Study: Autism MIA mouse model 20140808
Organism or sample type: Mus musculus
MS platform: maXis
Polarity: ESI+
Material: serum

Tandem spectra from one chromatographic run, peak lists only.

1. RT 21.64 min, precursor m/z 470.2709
TOP (> 70 %)	470.268
HIGH (30–70 %)	102.063; 117.093; 210.082; 217.130; 313.096; 368.864; 401.857; 414.879; 436.287; 446.228; 467.253
MID (10–30 %)	133.088; 142.095; 354.858; 376.820; 378.923; 468.720

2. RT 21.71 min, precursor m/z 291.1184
TOP (> 70 %)	291.115
MID (10–30 %)	86.020; 113.028; 161.064; 185.055; 187.031; 193.079; 209.055; 223.050; 234.938; 235.050; 249.010; 249.092; 258.017; 260.100; 261.089; 271.119; 272.164

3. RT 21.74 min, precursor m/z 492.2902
TOP (> 70 %)	229.143; 492.293
HIGH (30–70 %)	143.070; 247.154
MID (10–30 %)	195.883; 225.104; 230.154; 245.111; 251.107; 272.085; 282.027; 289.161; 368.708; 369.693; 387.016; 392.071; 429.852; 468.229

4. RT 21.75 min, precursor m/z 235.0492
TOP (> 70 %)	153.021; 157.014; 171.053; 196.919; 197.009; 198.934; 199.085; 200.933; 213.939
HIGH (30–70 %)	49.924; 97.967; 141.000; 151.054; 156.969; 171.033; 177.821; 199.026; 232.933

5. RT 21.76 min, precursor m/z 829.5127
TOP (> 70 %)	829.509
HIGH (30–70 %)	397.270; 533.060; 628.872; 694.770; 744.010
MID (10–30 %)	184.088; 231.119; 269.105; 301.206; 489.304; 571.251; 595.741; 605.199; 647.124; 697.435; 778.867; 803.363

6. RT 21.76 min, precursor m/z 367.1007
TOP (> 70 %)	237.031; 271.118; 281.027; 289.128; 349.093
HIGH (30–70 %)	119.057; 159.031; 199.040; 211.960; 269.131; 269.928; 273.872; 282.899; 285.103; 291.048; 309.060; 310.054; 334.185

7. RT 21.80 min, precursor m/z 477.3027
TOP (> 70 %)	477.301
MID (10–30 %)	166.091; 172.999; 215.063; 224.138; 259.061; 389.018; 390.713; 411.089; 415.369; 433.073; 436.855; 456.251; 472.261
LOW (≤ 10 %)	173.093; 291.105; 325.101; 340.903

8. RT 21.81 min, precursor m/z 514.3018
TOP (> 70 %)	269.134; 514.302
MID (10–30 %)	264.121; 264.160; 271.112; 271.134; 283.096; 289.120; 306.165; 342.218; 383.196; 425.013; 457.828; 472.291; 490.254; 491.250; 496.384; 510.806

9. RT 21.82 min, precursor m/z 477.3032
TOP (> 70 %)	477.302
MID (10–30 %)	195.115; 215.892; 361.871; 377.229; 410.976; 419.909; 457.249
LOW (≤ 10 %)	151.091; 177.038; 261.038; 284.225; 295.201; 323.154; 326.095; 389.214; 390.836; 455.393

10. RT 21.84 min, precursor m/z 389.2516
TOP (> 70 %)	328.889; 368.188; 389.250
HIGH (30–70 %)	117.016; 158.115; 189.121; 196.080; 213.117; 231.086; 269.918; 283.053; 296.138; 303.114; 345.951; 346.914; 354.888; 370.214; 373.060

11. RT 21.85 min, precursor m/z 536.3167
TOP (> 70 %)	536.313
HIGH (30–70 %)	147.032; 155.104; 291.105; 301.151; 341.105; 350.862; 355.867; 401.458; 405.977; 411.024; 430.854; 456.476; 470.763; 479.004; 510.806; 512.047; 512.241

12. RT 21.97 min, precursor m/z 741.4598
TOP (> 70 %)	741.456
MID (10–30 %)	285.090; 291.132; 293.989; 303.107; 460.998; 493.146; 498.393; 498.686; 523.867; 555.080; 569.185; 612.750; 651.217; 658.993; 719.419; 739.396; 739.439

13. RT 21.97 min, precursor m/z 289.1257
TOP (> 70 %)	267.024; 271.114; 289.127
HIGH (30–70 %)	160.912; 161.142; 205.057; 214.061; 216.945; 227.123; 229.095; 231.055; 231.095; 242.929; 246.899; 247.065; 249.094; 272.109; 287.147

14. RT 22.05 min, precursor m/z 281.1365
TOP (> 70 %)	281.136
MID (10–30 %)	105.033; 133.985; 143.102; 153.058; 162.974; 173.012; 219.943; 221.068; 223.112; 227.101; 256.979; 259.110; 263.084; 277.100; 279.036; 279.106; 279.132

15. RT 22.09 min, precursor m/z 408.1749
TOP (> 70 %)	227.062; 408.171
HIGH (30–70 %)	52.925; 160.978; 209.053; 236.063; 250.156; 261.111; 272.003; 277.031; 279.096; 285.106; 306.085; 309.084; 323.251; 324.836; 361.050; 375.227

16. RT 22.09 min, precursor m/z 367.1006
TOP (> 70 %)	309.056
HIGH (30–70 %)	271.113; 291.046
MID (10–30 %)	181.084; 232.882; 232.930; 235.017; 253.033; 262.099; 269.134; 269.158; 272.111; 273.038; 289.119; 292.051; 309.113; 310.056; 349.117

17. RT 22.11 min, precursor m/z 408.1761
TOP (> 70 %)	245.069; 247.071; 277.036; 294.102; 308.087; 363.010
HIGH (30–70 %)	129.097; 158.974; 160.973; 275.037; 286.785; 303.112; 311.164; 367.056; 374.961; 382.873; 395.979; 405.252

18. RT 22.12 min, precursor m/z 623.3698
TOP (> 70 %)	269.134; 623.362
HIGH (30–70 %)	277.047; 319.177; 390.718; 410.190; 427.000; 440.087; 453.117; 459.131; 466.183; 534.373; 547.898; 565.331; 569.190; 575.219; 585.477; 593.366

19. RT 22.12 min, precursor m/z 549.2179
TOP (> 70 %)	158.976; 306.080
HIGH (30–70 %)	275.045; 301.085; 319.090; 405.040; 507.515; 547.204; 549.221
MID (10–30 %)	129.066; 291.064; 291.133; 302.754; 307.072; 308.067; 321.065; 496.039; 501.033

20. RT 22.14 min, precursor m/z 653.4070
TOP (> 70 %)	653.401
MID (10–30 %)	191.029; 269.131; 291.119; 303.118; 349.095; 382.947; 389.767; 439.862; 451.988; 553.868; 593.802; 604.158; 612.293; 620.994; 638.996; 651.394; 651.497

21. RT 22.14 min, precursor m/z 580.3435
TOP (> 70 %)	206.138; 219.127; 308.141; 476.961; 480.655; 504.601; 572.830; 578.809
HIGH (30–70 %)	200.136; 460.901; 465.252; 482.178; 507.307; 522.817; 535.951; 537.956; 557.824; 578.694

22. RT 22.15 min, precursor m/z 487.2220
TOP (> 70 %)	263.074; 285.102; 428.851
HIGH (30–70 %)	81.975; 187.010; 189.012; 226.009; 245.069; 246.079; 261.096; 273.842; 320.009; 332.069; 343.854; 396.850; 410.186; 441.807; 487.225

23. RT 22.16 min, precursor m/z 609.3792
TOP (> 70 %)	609.382
HIGH (30–70 %)	208.107; 231.046; 276.170; 344.344; 440.708; 449.817; 467.919; 488.806; 511.853; 514.858; 517.922; 571.260; 588.324; 607.352
MID (10–30 %)	272.140; 356.959; 549.883

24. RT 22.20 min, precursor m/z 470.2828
TOP (> 70 %)	70.954; 131.061; 160.026; 183.102; 246.144; 287.068; 317.208; 327.875; 341.861; 354.135; 354.191; 370.160; 379.910; 383.079; 413.345; 429.843; 460.780; 467.940

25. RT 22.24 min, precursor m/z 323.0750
TOP (> 70 %)	225.103; 241.074; 259.084
HIGH (30–70 %)	185.052; 193.049; 203.061; 215.095; 216.942; 222.101; 236.079; 260.089
MID (10–30 %)	131.016; 186.120; 210.016; 234.953; 274.946; 277.099; 282.034

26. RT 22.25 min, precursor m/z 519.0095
TOP (> 70 %)	498.486
HIGH (30–70 %)	129.088; 158.971; 265.885; 283.053; 327.864; 345.186; 354.896; 363.003; 374.299; 395.460; 395.903; 416.468; 476.410; 498.588; 500.397; 510.019; 516.511

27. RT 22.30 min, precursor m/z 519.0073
TOP (> 70 %)	507.493
HIGH (30–70 %)	147.116; 152.065; 225.799; 238.139; 338.689; 345.851; 372.823; 403.205; 408.070; 421.054; 448.384; 464.823; 489.475; 498.495; 498.606; 507.974; 508.009

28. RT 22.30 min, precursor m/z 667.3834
TOP (> 70 %)	667.383
HIGH (30–70 %)	129.093; 177.106; 202.129; 323.139; 339.051; 341.307; 373.181; 461.541; 478.351; 478.530; 487.923; 546.340; 572.016; 581.380; 609.467; 617.114; 617.925

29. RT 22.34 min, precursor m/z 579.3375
TOP (> 70 %)	579.336
MID (10–30 %)	135.001; 177.111; 311.262; 342.881; 364.193; 365.146; 365.310; 414.693; 485.480; 488.802; 507.307; 507.355; 507.987; 522.325; 530.139; 543.300; 560.528

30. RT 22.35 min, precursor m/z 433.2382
TOP (> 70 %)	431.267; 433.241
HIGH (30–70 %)	133.088; 160.041; 241.076; 245.072; 248.094; 259.091; 268.919; 273.944; 333.865; 335.385; 341.942; 351.003; 362.245; 386.883; 408.147; 412.727
